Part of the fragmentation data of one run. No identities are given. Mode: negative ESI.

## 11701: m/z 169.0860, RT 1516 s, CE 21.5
<pre>
71.0487:9
125.0593:6
125.0958:100
169.0859:33
</pre>

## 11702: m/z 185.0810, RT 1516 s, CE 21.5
<pre>
125.0961:14
140.8984:40
141.0539:14
141.0906:100
156.8940:81
185.0809:78
</pre>

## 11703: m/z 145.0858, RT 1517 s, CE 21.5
<pre>
83.0487:5
99.9239:2
100.9321:43
101.0591:5
101.9324:5
115.9193:100
116.9194:10
116.9272:5
145.0858:3
</pre>

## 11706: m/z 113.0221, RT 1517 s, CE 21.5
<pre>
68.9942:100
</pre>

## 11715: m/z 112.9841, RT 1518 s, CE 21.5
<pre>
68.9942:100
112.9841:10
</pre>

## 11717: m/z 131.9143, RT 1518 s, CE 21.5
<pre>
99.9241:12
100.9321:4
115.9193:100
127.9518:2
</pre>

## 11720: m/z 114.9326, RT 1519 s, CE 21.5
<pre>
68.9942:50
97.9298:12
99.9243:62
114.9326:100
</pre>

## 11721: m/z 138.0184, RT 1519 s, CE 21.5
<pre>
80.9593:4
96.9587:5
105.0565:4
108.0199:7
138.0183:100
</pre>

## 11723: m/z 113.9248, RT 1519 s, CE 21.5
<pre>
59.0487:3
68.9942:100
69.9975:90
71.9121:2
97.9297:7
113.9248:45
</pre>

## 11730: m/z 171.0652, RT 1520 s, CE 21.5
<pre>
71.1015:73
71.1057:29
127.0746:100
171.0651:44
</pre>

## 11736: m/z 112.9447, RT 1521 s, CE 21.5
<pre>
68.9942:100
</pre>

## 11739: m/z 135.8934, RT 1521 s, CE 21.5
<pre>
55.5459:6
69.3019:24
69.3061:100
78.1346:6
85.8980:6
97.2655:9
135.8934:98
</pre>

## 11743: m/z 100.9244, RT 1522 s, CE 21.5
<pre>
70.9075:13
100.9245:100
</pre>

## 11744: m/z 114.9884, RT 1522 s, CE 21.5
<pre>
68.9942:90
97.9299:18
98.9947:6
99.9243:100
114.9885:9
</pre>

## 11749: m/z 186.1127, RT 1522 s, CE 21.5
<pre>
71.0173:33
110.9057:5
123.9487:6
125.0957:63
139.8880:6
142.8971:11
158.8921:25
186.1125:100
</pre>

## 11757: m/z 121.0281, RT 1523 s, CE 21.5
<pre>
70.3066:32
100.7270:3
121.0281:100
</pre>

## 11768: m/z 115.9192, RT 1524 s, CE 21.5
<pre>
99.9242:12
115.9192:100
</pre>

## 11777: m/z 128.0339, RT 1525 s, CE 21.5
<pre>
71.2117:25
71.2156:45
71.2190:25
77.0394:13
128.0339:100
</pre>

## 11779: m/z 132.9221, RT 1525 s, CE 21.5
<pre>
100.9320:5
115.9192:100
116.9193:5
132.9221:20
</pre>

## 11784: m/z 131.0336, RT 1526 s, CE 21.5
<pre>
59.0123:10
71.0676:54
85.0644:28
87.0434:54
99.9243:34
113.9247:100
131.0335:33
</pre>

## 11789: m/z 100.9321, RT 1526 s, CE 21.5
<pre>
71.1031:5
79.9486:1
100.9321:100
</pre>

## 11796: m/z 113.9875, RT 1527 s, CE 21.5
<pre>
57.0331:3
59.0487:5
68.9942:100
69.9975:89
97.9299:7
113.9875:19
</pre>

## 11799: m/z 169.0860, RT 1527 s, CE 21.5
<pre>
71.0488:6
98.8692:5
125.0958:100
169.0855:24
</pre>

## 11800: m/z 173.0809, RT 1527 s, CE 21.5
<pre>
71.0656:9
71.0698:19
111.0797:41
116.9267:8
129.8785:12
173.0807:100
</pre>

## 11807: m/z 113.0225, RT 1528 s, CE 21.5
<pre>
68.9942:100
</pre>

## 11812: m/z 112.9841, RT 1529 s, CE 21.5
<pre>
68.9942:100
112.9841:11
</pre>

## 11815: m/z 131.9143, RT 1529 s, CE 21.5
<pre>
70.6433:16
82.2909:2
85.8074:2
97.3554:2
99.9241:9
100.9321:5
115.9193:100
</pre>

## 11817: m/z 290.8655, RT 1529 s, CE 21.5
<pre>
112.9842:6
164.8880:8
258.8752:100
</pre>

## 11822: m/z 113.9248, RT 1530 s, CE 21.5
<pre>
68.9942:100
69.9976:84
70.9088:8
70.9130:4
97.9298:6
113.9249:56
</pre>

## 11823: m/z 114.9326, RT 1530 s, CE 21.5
<pre>
52.9204:3
59.0121:3
68.8935:3
68.9942:42
88.8747:3
97.9299:8
99.9243:40
114.9326:100
</pre>

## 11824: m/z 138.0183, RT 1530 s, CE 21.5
<pre>
96.9582:6
108.0200:8
138.0184:100
</pre>

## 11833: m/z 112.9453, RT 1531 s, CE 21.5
<pre>
68.9942:100
</pre>

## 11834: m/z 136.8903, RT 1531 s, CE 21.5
<pre>
93.0330:9
93.0442:8
136.8904:100
</pre>

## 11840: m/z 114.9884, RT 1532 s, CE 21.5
<pre>
59.0122:5
68.9942:72
97.9298:16
99.9242:100
114.9884:9
</pre>

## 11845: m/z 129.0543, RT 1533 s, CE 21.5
<pre>
61.9868:48
85.0279:100
88.0348:46
99.9238:63
129.0549:59
</pre>

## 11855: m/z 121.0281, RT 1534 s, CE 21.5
<pre>
61.5540:3
63.0152:2
70.3054:24
78.3238:3
78.3539:3
78.5946:3
121.0280:100
</pre>

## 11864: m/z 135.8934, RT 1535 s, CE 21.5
<pre>
68.9461:4
102.9775:5
135.8934:100
</pre>

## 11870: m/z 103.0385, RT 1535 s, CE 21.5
<pre>
57.0331:100
59.0486:20
100.9246:8
103.0386:21
</pre>

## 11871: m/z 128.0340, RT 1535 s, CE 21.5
<pre>
63.8149:13
70.6718:70
70.6760:29
128.0334:100
</pre>

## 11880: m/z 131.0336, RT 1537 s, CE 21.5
<pre>
65.0305:19
74.9203:17
85.0640:25
87.0436:100
99.9241:31
113.9245:85
131.0330:25
</pre>

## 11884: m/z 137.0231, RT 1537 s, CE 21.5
<pre>
53.0292:16
71.0172:100
72.9228:17
93.0329:74
93.0440:56
103.0881:17
137.0230:73
</pre>

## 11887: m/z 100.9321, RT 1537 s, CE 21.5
<pre>
70.9270:7
89.0053:1
100.9321:100
</pre>

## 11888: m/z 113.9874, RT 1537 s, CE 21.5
<pre>
57.0330:3
59.0485:4
68.9942:100
69.9975:88
71.1013:3
71.1054:7
78.0493:2
94.9503:2
97.9295:6
113.9875:16
</pre>

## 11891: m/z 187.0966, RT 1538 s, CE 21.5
<pre>
50.0589:2
60.0314:2
99.9241:3
125.0957:47
142.8967:4
143.8976:8
158.8923:10
159.8925:10
187.0966:100
</pre>

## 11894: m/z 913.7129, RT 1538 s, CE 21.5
<pre>
134.9534:83
163.0341:74
168.8650:82
265.7128:85
274.9345:76
514.0026:100
550.0084:81
910.8774:81
</pre>

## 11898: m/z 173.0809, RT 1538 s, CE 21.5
<pre>
59.0124:6
70.9040:18
70.9082:11
78.0944:5
87.9020:5
111.0801:53
173.0809:100
</pre>

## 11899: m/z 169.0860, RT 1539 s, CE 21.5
<pre>
65.0416:6
71.0485:11
76.0449:7
92.9758:6
125.0957:100
169.0857:40
</pre>

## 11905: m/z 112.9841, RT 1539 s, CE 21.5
<pre>
68.9942:100
112.9841:10
</pre>

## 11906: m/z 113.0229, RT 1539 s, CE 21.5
<pre>
68.9942:100
</pre>

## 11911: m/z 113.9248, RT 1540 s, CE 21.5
<pre>
57.0330:4
59.0486:6
68.8854:3
68.9942:100
69.9975:83
70.0266:15
70.0309:11
97.9294:4
113.9248:43
</pre>

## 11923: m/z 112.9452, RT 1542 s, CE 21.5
<pre>
68.9942:100
</pre>

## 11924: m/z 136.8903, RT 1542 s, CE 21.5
<pre>
52.9102:2
93.0333:10
93.0441:6
136.8905:100
</pre>

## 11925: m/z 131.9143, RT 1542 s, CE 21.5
<pre>
96.9895:3
99.9243:11
100.9323:7
115.9193:100
</pre>

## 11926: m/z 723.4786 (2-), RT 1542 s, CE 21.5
<pre>
152.9945:9
270.1125:3
277.2171:35
278.2221:3
279.2012:3
279.2327:100
280.2354:9
281.2479:32
282.2515:3
317.2850:3
413.2097:16
415.2259:26
417.2393:15
591.3553:4
591.8622:3
592.3649:9
689.0734:3
723.4778:17
1165.7100:4
1167.7158:8
1168.7196:4
1222.1960:3
</pre>

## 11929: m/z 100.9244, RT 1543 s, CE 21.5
<pre>
60.9518:3
70.0956:31
81.0064:3
81.0112:3
100.9245:100
</pre>

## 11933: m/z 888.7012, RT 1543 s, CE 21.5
<pre>
64.5411:15
70.6302:100
193.6127:15
256.3766:16
277.2311:16
568.7429:19
</pre>

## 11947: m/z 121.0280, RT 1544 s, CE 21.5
<pre>
64.0560:3
67.5151:4
70.8695:11
70.8738:10
74.2224:4
82.7945:3
87.8335:3
121.0281:100
</pre>

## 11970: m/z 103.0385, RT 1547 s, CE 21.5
<pre>
57.0331:100
59.0487:22
61.9306:8
100.9244:10
103.0387:27
</pre>

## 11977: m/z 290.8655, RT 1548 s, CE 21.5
<pre>
112.9838:6
121.0280:4
164.8878:9
219.1222:4
236.2089:4
258.8752:100
290.8631:5
</pre>

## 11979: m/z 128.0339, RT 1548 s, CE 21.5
<pre>
54.5141:15
70.1447:13
70.6411:69
70.6454:35
92.0837:15
128.0337:100
</pre>

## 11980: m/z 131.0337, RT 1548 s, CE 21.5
<pre>
71.0162:62
87.0438:74
87.8756:15
99.9241:50
113.9250:100
131.0334:40
</pre>

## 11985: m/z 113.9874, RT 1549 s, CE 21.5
<pre>
57.0330:3
59.0487:4
68.9942:100
69.9975:90
71.1028:8
97.9298:6
113.9873:22
</pre>

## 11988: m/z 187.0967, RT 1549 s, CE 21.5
<pre>
88.9515:3
115.9192:4
125.0958:47
142.8969:8
143.8978:15
158.8920:17
159.8924:21
187.0966:100
</pre>

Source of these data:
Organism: Solanum lycopersicum
MS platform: Thermo Q Exactive Plus Orbitrap
Treatment: control (no waterlogging)
Method: C30 reversed phase, negative mode
Extract: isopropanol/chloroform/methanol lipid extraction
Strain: Moneymaker
Material: roots
Sample: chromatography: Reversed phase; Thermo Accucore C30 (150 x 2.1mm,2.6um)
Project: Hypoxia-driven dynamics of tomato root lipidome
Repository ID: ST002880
